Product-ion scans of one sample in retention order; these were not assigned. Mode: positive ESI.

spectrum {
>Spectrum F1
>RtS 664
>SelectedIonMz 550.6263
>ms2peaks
{550.6281, 100};
{548.4294, 8};
{505.3195, 9};
{475.3035, 9};
{437.2949, 8};
{407.9014, 7};
{385.1704, 8};
{385.1197, 8};
{383.1639, 8};
{382.2189, 7};
{379.2865, 8};
{361.2601, 7};
{354.1695, 8};
{329.1550, 9};
{321.1795, 9};
{315.1871, 8};
{313.1768, 25};
{277.2642, 9};
{230.9865, 9};
{218.9216, 11};
{209.0386, 8};
{187.0834, 8};
{181.0746, 8};
{178.1548, 7};
{176.0645, 9};
{152.8290, 7};
{138.9033, 8};
{87.0482, 8}
}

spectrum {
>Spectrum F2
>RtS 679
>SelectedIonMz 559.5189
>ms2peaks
{559.5178, 100};
{557.4910, 12};
{557.4525, 10};
{557.3948, 15};
{537.3628, 13};
{515.3192, 25};
{499.3744, 10};
{383.1389, 12};
{347.1807, 13};
{343.2251, 14};
{337.1718, 12};
{238.9527, 10};
{232.8981, 12};
{225.8116, 11};
{222.9739, 12};
{221.1462, 11};
{217.0387, 14};
{216.9274, 12};
{216.8367, 12};
{208.8932, 12};
{206.8869, 11};
{189.0363, 11};
{184.8880, 14};
{162.0515, 15};
{158.9598, 12};
{150.1749, 11};
{147.0152, 11};
{90.9798, 12}
}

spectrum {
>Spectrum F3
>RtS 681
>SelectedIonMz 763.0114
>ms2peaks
{763.0090, 100};
{760.8615, 28};
{656.7673, 32};
{619.0610, 34};
{607.9826, 33};
{577.9683, 34};
{556.9678, 28};
{520.1509, 30};
{486.9367, 40};
{454.9030, 31};
{428.8603, 40};
{407.2917, 31};
{369.7924, 33};
{329.2057, 38};
{294.8868, 28};
{286.9060, 30};
{270.0007, 33};
{264.1813, 43};
{229.1444, 39};
{226.9500, 31};
{215.1411, 30};
{209.1221, 29};
{206.1413, 79};
{184.0830, 39};
{177.1216, 41};
{115.0730, 30};
{103.0133, 30};
{101.0696, 32}
}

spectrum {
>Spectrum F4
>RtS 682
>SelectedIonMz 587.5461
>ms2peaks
{587.5438, 100};
{583.8800, 8};
{529.4263, 8};
{520.9985, 7};
{517.3116, 9};
{517.0856, 7};
{474.3157, 8};
{469.1262, 9};
{453.9491, 12};
{451.1328, 9};
{440.3496, 8};
{422.2945, 7};
{409.8910, 7};
{361.1316, 7};
{357.1572, 8};
{326.9083, 7};
{268.9954, 8};
{217.0139, 7};
{207.1116, 7};
{207.0916, 8};
{186.1193, 8};
{176.0674, 7};
{140.9135, 8};
{134.0223, 10};
{111.0843, 11};
{97.1082, 8};
{90.9865, 7};
{86.8629, 9}
}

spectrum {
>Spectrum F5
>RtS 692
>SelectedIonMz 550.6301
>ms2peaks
{550.6317, 100};
{547.2629, 8};
{487.3149, 8};
{418.2368, 9};
{417.2211, 9};
{415.1975, 8};
{405.2050, 9};
{394.1138, 12};
{385.1816, 9};
{381.0510, 8};
{365.9613, 8};
{358.9487, 8};
{357.1357, 8};
{351.1317, 10};
{326.9919, 8};
{313.1816, 9};
{289.0250, 8};
{286.9975, 12};
{283.2616, 9};
{263.9309, 9};
{245.0748, 10};
{216.9209, 13};
{215.1065, 8};
{199.1767, 9};
{173.1811, 10};
{132.9937, 9};
{130.1595, 11};
{90.9754, 9}
}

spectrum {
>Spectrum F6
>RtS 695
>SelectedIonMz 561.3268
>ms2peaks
{561.3230, 51};
{559.6710, 15};
{559.5168, 100};
{559.3852, 30};
{543.4761, 12};
{524.8378, 11};
{516.4556, 11};
{516.3221, 10};
{515.3318, 15};
{513.4648, 12};
{513.3883, 13};
{400.2712, 10};
{365.2210, 10};
{343.1254, 19};
{333.0196, 10};
{309.3190, 12};
{305.2108, 12};
{299.3062, 13};
{266.8460, 11};
{245.0380, 14};
{226.9450, 12};
{167.9891, 12};
{162.9975, 14};
{158.9647, 13};
{151.0139, 13};
{149.0709, 12};
{120.0063, 16};
{117.9594, 12}
}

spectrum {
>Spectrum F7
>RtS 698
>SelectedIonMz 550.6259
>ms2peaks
{550.6255, 100};
{519.4519, 13};
{489.3777, 12};
{481.2575, 11};
{413.2620, 11};
{402.2836, 12};
{393.1066, 11};
{381.1776, 14};
{348.2124, 13};
{341.1965, 11};
{331.1520, 12};
{327.2028, 12};
{309.2997, 11};
{299.3337, 12};
{298.3365, 11};
{287.1614, 13};
{235.2382, 12};
{226.9526, 11};
{216.9200, 15};
{211.2081, 13};
{203.0691, 14};
{191.1794, 11};
{176.0647, 11};
{171.1382, 11};
{163.1463, 11};
{162.0512, 14};
{156.0697, 11};
{90.9788, 13}
}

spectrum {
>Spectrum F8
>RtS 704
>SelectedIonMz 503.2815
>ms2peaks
{503.2798, 100};
{501.3749, 22};
{501.3252, 21};
{478.3150, 15};
{459.3389, 12};
{457.2798, 25};
{446.2560, 13};
{437.3232, 11};
{435.2886, 11};
{399.2255, 11};
{396.9783, 13};
{357.1717, 12};
{352.1590, 12};
{339.1725, 12};
{336.9868, 12};
{335.1538, 12};
{334.9500, 13};
{320.7693, 11};
{202.0420, 11};
{195.0565, 11};
{190.9171, 11};
{184.9169, 12};
{184.8871, 18};
{160.0280, 12};
{159.0463, 15};
{151.0716, 12};
{107.9699, 12};
{86.9646, 12}
}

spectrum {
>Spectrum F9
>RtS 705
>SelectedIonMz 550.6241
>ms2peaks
{550.6284, 100};
{547.3641, 11};
{507.3763, 9};
{447.3781, 10};
{434.3188, 9};
{424.3881, 12};
{416.9718, 10};
{383.1879, 12};
{379.3324, 12};
{376.9011, 12};
{367.2463, 11};
{356.0494, 9};
{345.2438, 9};
{324.9807, 9};
{310.8327, 13};
{281.0533, 11};
{279.1503, 9};
{263.9492, 9};
{256.9653, 11};
{249.1360, 11};
{244.9338, 10};
{215.1086, 12};
{190.9144, 9};
{163.0041, 10};
{158.9637, 19};
{144.0740, 11};
{135.0459, 13};
{90.9750, 10}
}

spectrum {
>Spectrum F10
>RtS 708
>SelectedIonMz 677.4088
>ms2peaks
{677.4068, 100};
{675.5708, 13};
{675.4526, 13};
{675.3065, 15};
{618.9761, 14};
{608.3887, 14};
{505.3459, 11};
{486.6554, 11};
{462.7541, 11};
{450.2886, 17};
{349.2744, 11};
{322.1134, 12};
{321.2007, 11};
{310.9346, 13};
{298.9729, 11};
{288.9565, 13};
{278.2172, 15};
{273.9474, 11};
{273.0828, 12};
{266.9842, 11};
{264.8998, 12};
{242.2813, 13};
{218.9151, 13};
{206.9857, 11};
{184.8905, 16};
{176.0780, 15};
{135.0090, 16};
{113.0687, 13}
}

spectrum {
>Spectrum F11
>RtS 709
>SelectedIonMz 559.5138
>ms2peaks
{559.5118, 100};
{503.2762, 9};
{488.1775, 9};
{457.3131, 11};
{446.9743, 9};
{445.2319, 9};
{439.2791, 9};
{367.1851, 10};
{328.8550, 9};
{327.2205, 9};
{297.1022, 9};
{294.8929, 10};
{256.9652, 14};
{249.1453, 10};
{243.2442, 11};
{242.2779, 9};
{236.9852, 11};
{227.9507, 12};
{227.1231, 11};
{226.9464, 16};
{220.9523, 10};
{208.9031, 11};
{200.9471, 8};
{180.9004, 9};
{158.9636, 21};
{157.1218, 12};
{134.9996, 9};
{101.0593, 10}
}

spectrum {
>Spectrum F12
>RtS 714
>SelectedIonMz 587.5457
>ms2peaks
{587.5449, 100};
{585.3845, 12};
{565.3635, 15};
{551.0160, 12};
{541.4594, 11};
{529.3030, 12};
{521.3162, 11};
{385.2640, 13};
{357.1610, 12};
{354.9892, 12};
{315.1976, 12};
{291.2284, 13};
{284.9092, 14};
{281.1470, 13};
{260.1204, 13};
{254.9811, 11};
{247.9737, 13};
{230.0358, 14};
{226.9511, 14};
{216.9130, 12};
{205.0485, 15};
{195.9017, 12};
{191.1427, 11};
{177.1268, 11};
{132.1191, 14};
{115.0750, 14};
{113.0180, 11};
{90.9770, 14}
}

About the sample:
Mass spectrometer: maXis
Method: C18 reverse phase, ESI positive, maXis impact HD
Run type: pooled QC
Title: GF vs. SPF Mouse Duodenum
Tags: duodenum, bile acid, mice
Repository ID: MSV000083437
